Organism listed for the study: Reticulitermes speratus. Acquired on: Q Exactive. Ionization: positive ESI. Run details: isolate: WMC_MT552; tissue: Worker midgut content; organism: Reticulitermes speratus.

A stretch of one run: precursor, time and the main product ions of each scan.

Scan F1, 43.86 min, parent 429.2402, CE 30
m/z	INTENSITY
85.112	327
93.117	328
278.795	416
311.295	480
327.079	999

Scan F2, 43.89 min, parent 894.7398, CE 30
m/z	INTENSITY
67.055	547
81.071	588
83.086	578
95.086	523
109.102	999
135.119	407
136.885	395
150.864	396
175.903	424
225.155	482
613.945	462
706.616	494
797.126	512

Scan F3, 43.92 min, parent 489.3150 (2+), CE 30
m/z	INTENSITY
73.029	92
80.055	147
87.045	175
89.061	999
91.593	360
102.068	123
133.086	803
142.003	87
155.075	90
155.099	113
177.113	289
304.167	94
442.724	108
875.097	121

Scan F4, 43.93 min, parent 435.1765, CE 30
m/z	INTENSITY
57.035	497
75.045	792
93.055	999
132.045	564
232.943	338
236.814	311
294.958	279

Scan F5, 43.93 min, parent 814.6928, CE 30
m/z	INTENSITY
67.055	364
69.071	386
81.071	851
83.087	576
95.086	859
97.102	384
109.102	740
121.101	716
135.117	719
159.117	376
177.128	461
225.216	354
564.065	400
603.536	999

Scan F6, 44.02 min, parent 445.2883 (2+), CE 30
m/z	INTENSITY
73.029	103
80.055	125
87.045	152
89.061	999
91.592	179
102.068	126
124.081	119
133.086	738
155.099	104
177.113	158
203.128	644
204.132	109
359.031	132
504.727	103

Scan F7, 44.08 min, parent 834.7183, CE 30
m/z	INTENSITY
67.055	589
81.071	649
430.416	756
469.020	579
547.713	659
577.521	692
603.530	999

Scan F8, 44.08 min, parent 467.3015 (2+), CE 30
m/z	INTENSITY
73.029	114
80.055	118
87.045	148
89.061	999
91.592	230
91.597	71
102.068	156
124.081	103
133.086	883
149.118	89
155.100	88
177.112	329
446.976	73
709.330	75

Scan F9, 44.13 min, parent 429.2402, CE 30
m/z	INTENSITY
129.975	553
160.847	643
294.220	607
327.080	999
328.081	681

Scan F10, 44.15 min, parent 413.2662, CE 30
m/z	INTENSITY
90.977	74
208.957	94
210.972	83
226.967	357
251.004	750
258.733	88
269.015	999
311.062	415
413.269	144

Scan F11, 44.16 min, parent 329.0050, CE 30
m/z	INTENSITY
98.985	999
159.042	90
174.992	102
176.990	41
184.970	175
227.016	38

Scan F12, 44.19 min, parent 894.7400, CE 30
m/z	INTENSITY
67.055	453
68.947	382
69.071	421
109.102	999
121.102	554
148.139	459
156.989	444
303.928	458
489.499	444
610.380	563
615.248	550
682.485	630
732.607	506

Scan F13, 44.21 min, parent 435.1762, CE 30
m/z	INTENSITY
50.067	261
57.034	639
75.045	848
93.055	999
112.896	321
121.140	302
124.897	279
132.044	725
280.701	314

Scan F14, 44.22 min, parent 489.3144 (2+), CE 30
m/z	INTENSITY
78.544	83
80.056	141
87.045	208
89.061	905
91.592	322
91.597	144
107.729	92
133.086	999
149.117	110
177.113	268
199.127	113
221.140	132
265.520	84
319.588	87

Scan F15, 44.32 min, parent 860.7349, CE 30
m/z	INTENSITY
61.907	661
81.070	930
91.006	759
95.085	795
135.118	903
228.023	920
265.251	999
383.853	855
418.781	923
513.486	959

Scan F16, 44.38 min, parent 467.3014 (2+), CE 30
m/z	INTENSITY
73.029	81
73.066	81
80.055	86
87.045	176
89.061	999
91.589	177
91.596	257
102.068	115
133.086	872
134.090	71
155.100	101
164.618	65
177.113	222
332.268	66

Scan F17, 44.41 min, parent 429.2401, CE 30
m/z	INTENSITY
90.978	357
188.909	392
190.218	345
281.272	445
308.981	430
327.078	999

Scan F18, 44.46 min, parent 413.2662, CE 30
m/z	INTENSITY
96.921	92
163.798	70
173.207	84
192.962	72
208.957	124
226.968	309
251.004	823
269.014	999
283.895	81
301.140	133
311.061	407

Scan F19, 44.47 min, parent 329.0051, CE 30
m/z	INTENSITY
98.985	999
116.995	23
159.042	90
174.993	67
176.989	26
184.970	127
227.017	58

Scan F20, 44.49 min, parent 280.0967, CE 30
m/z	INTENSITY
57.071	76
118.943	78
135.946	293
136.954	69
149.024	999
150.027	177
153.956	232
160.990	92
177.993	82
179.000	155
196.003	55
205.016	51
209.081	87
221.047	72

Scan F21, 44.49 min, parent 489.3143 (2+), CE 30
m/z	INTENSITY
73.029	76
80.056	108
89.061	999
91.592	155
133.086	845
177.113	218
221.138	69
495.859	79
496.066	85

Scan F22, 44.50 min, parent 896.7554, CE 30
m/z	INTENSITY
81.071	999
83.086	644
97.102	833
152.816	646
248.770	689
375.864	528
383.187	629
623.749	613

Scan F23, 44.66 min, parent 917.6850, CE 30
m/z	INTENSITY
268.703	872
314.217	841
428.245	903
429.181	999
520.731	818
639.655	961
788.218	942

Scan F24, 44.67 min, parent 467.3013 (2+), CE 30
m/z	INTENSITY
73.029	83
87.045	112
89.061	999
91.594	231
102.068	151
107.071	72
124.081	143
131.071	70
133.086	889
149.118	109
155.099	122
177.112	318
221.139	77
638.151	62

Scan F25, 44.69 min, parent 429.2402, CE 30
m/z	INTENSITY
56.546	211
56.679	238
84.281	277
89.162	233
90.856	283
91.593	999
102.793	270
148.543	252
164.482	245
390.068	299
404.364	346

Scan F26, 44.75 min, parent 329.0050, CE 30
m/z	INTENSITY
98.985	999
159.042	79
174.993	65
176.990	41
184.970	130
227.017	32

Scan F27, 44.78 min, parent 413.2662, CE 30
m/z	INTENSITY
183.912	69
208.957	138
226.967	242
251.003	691
269.014	999
311.061	419
413.267	93

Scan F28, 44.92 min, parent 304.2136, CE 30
m/z	INTENSITY
69.071	323
111.117	999
112.121	74
199.170	58

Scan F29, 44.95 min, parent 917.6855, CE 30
m/z	INTENSITY
91.013	925
308.159	977
334.189	785
336.367	824
370.892	999
619.057	966

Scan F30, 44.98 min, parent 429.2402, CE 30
m/z	INTENSITY
58.077	279
74.002	306
129.992	325
179.974	325
184.865	367
284.736	319
327.079	999

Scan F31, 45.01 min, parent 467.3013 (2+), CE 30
m/z	INTENSITY
73.029	139
80.055	83
87.045	87
89.061	999
91.591	283
102.068	104
124.081	138
133.086	797
149.117	85
177.113	297
221.139	67
283.177	61
393.554	69
427.410	62

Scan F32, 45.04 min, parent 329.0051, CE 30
m/z	INTENSITY
98.985	999
159.042	78
174.993	82
176.989	34
184.969	169
227.018	50

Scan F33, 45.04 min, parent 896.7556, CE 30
m/z	INTENSITY
66.050	426
67.055	532
71.086	523
81.071	617
83.049	419
83.086	481
95.086	864
107.086	442
109.102	999
121.102	584
314.226	486
571.452	478
610.504	527
870.683	459

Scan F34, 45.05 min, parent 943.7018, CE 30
m/z	INTENSITY
67.002	659
178.910	729
295.276	865
624.606	999

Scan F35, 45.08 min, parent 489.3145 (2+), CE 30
m/z	INTENSITY
73.029	115
80.056	86
87.045	123
89.061	999
91.595	226
124.081	87
131.071	73
133.086	797
159.104	81
177.113	266
232.559	73
456.595	102
461.533	81
582.199	90

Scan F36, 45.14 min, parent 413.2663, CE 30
m/z	INTENSITY
125.046	79
183.912	140
192.963	104
208.958	95
210.972	109
226.968	331
251.003	765
269.014	999
278.138	88
287.024	96
311.060	476
413.269	138

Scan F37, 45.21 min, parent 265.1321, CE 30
m/z	INTENSITY
59.050	58
84.961	999
87.045	57
97.008	391
102.971	156
112.896	77
127.073	218
139.055	110
139.073	218
145.018	201
149.024	89
163.028	591
181.039	102
205.075	190

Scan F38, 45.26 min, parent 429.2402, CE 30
m/z	INTENSITY
115.131	283
136.060	275
239.905	383
327.079	999
358.434	307
369.020	396

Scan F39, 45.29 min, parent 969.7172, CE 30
m/z	INTENSITY
105.075	780
124.847	758
497.809	960
871.810	999

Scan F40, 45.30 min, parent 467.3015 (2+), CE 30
m/z	INTENSITY
80.055	148
87.045	161
89.061	999
90.064	61
91.591	149
102.068	137
124.081	78
133.087	635
155.100	72
177.113	224
221.137	66
405.556	56
408.492	60
917.985	62

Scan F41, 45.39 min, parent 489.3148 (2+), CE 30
m/z	INTENSITY
72.371	84
87.045	165
89.060	999
91.594	269
102.068	85
112.612	80
124.081	101
133.086	692
134.090	87
155.099	88
177.113	346
221.139	108
247.924	79
747.561	89

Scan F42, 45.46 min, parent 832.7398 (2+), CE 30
m/z	INTENSITY
121.101	118
123.117	169
263.237	138
265.253	141
299.062	148
355.069	138
533.458	987
534.460	503
535.473	999
536.474	354
561.491	107
601.520	881
602.525	448
650.309	86

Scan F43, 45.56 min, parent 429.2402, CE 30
m/z	INTENSITY
57.140	266
66.028	277
69.798	347
79.673	295
91.593	999
136.215	323
235.306	360
327.077	874

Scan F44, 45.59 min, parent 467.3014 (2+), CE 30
m/z	INTENSITY
73.029	164
80.056	173
87.045	128
89.061	999
91.591	234
102.068	224
124.082	137
133.086	837
135.715	72
155.099	84
177.112	295
200.165	72
267.807	78
758.643	89

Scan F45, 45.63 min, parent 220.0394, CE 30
m/z	INTENSITY
53.950	323
55.961	262
90.977	999
101.060	554
112.009	352
135.946	535
136.953	552
176.057	388
205.159	702

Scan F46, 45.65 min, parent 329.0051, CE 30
m/z	INTENSITY
98.985	999
159.042	97
174.993	107
176.990	42
184.970	162
227.017	27

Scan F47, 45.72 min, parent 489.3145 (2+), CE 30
m/z	INTENSITY
73.029	145
80.055	210
87.045	150
89.061	999
91.591	409
91.597	136
102.068	131
131.070	76
133.086	894
177.113	269
221.139	154
323.778	85
327.257	84
685.563	78

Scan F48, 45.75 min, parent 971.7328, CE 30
m/z	INTENSITY
84.283	466
89.804	487
91.593	999
96.142	461
106.332	460
111.787	441
264.753	552
855.321	543

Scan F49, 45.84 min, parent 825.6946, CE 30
m/z	INTENSITY
81.071	543
83.014	356
116.158	310
361.255	350
506.266	368
766.163	453
786.630	394
825.688	999

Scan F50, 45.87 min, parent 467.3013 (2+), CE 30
m/z	INTENSITY
73.029	125
87.045	150
89.061	999
91.595	195
92.644	69
102.068	104
124.081	74
133.086	796
149.118	70
155.099	81
177.113	196
198.310	67
682.683	68
816.452	79

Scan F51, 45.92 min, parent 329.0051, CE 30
m/z	INTENSITY
98.985	999
159.042	92
174.993	95
176.989	42
184.970	158
227.017	44

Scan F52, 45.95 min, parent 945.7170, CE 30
m/z	INTENSITY
75.055	638
105.865	956
161.052	779
161.879	867
230.283	966
411.238	922
696.679	999

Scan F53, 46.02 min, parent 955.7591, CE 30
m/z	INTENSITY
75.070	554
121.988	619
491.867	727
885.529	999

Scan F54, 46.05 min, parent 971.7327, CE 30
m/z	INTENSITY
67.440	591
73.644	480
91.594	999
94.209	631
129.235	450
311.428	613
313.076	560
596.623	541

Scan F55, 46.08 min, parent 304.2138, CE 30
m/z	INTENSITY
69.071	314
71.050	20
111.117	999
112.121	79
199.170	62

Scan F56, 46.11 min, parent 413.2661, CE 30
m/z	INTENSITY
155.028	83
183.913	99
201.923	118
203.938	87
208.956	149
226.967	262
251.003	971
255.955	88
269.014	999
311.061	450
371.118	138
404.760	90

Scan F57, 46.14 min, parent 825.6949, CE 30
m/z	INTENSITY
59.579	217
61.908	217
91.593	999
159.461	247
172.869	328
181.261	256
825.690	858

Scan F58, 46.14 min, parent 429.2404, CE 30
m/z	INTENSITY
54.003	334
90.977	441
166.068	381
327.079	999
335.123	388

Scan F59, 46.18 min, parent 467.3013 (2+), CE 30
m/z	INTENSITY
73.029	162
81.735	73
84.379	74
87.045	150
89.060	999
91.594	488
102.068	96
124.081	140
133.086	908
157.084	77
177.113	253
369.909	77
586.041	73
703.053	89

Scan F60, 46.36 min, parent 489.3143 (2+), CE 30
m/z	INTENSITY
80.056	143
87.045	168
89.061	999
91.594	319
102.068	93
133.086	803
177.112	334
292.572	84
298.388	83
312.903	78
327.254	135
430.918	84
536.647	83
613.497	78
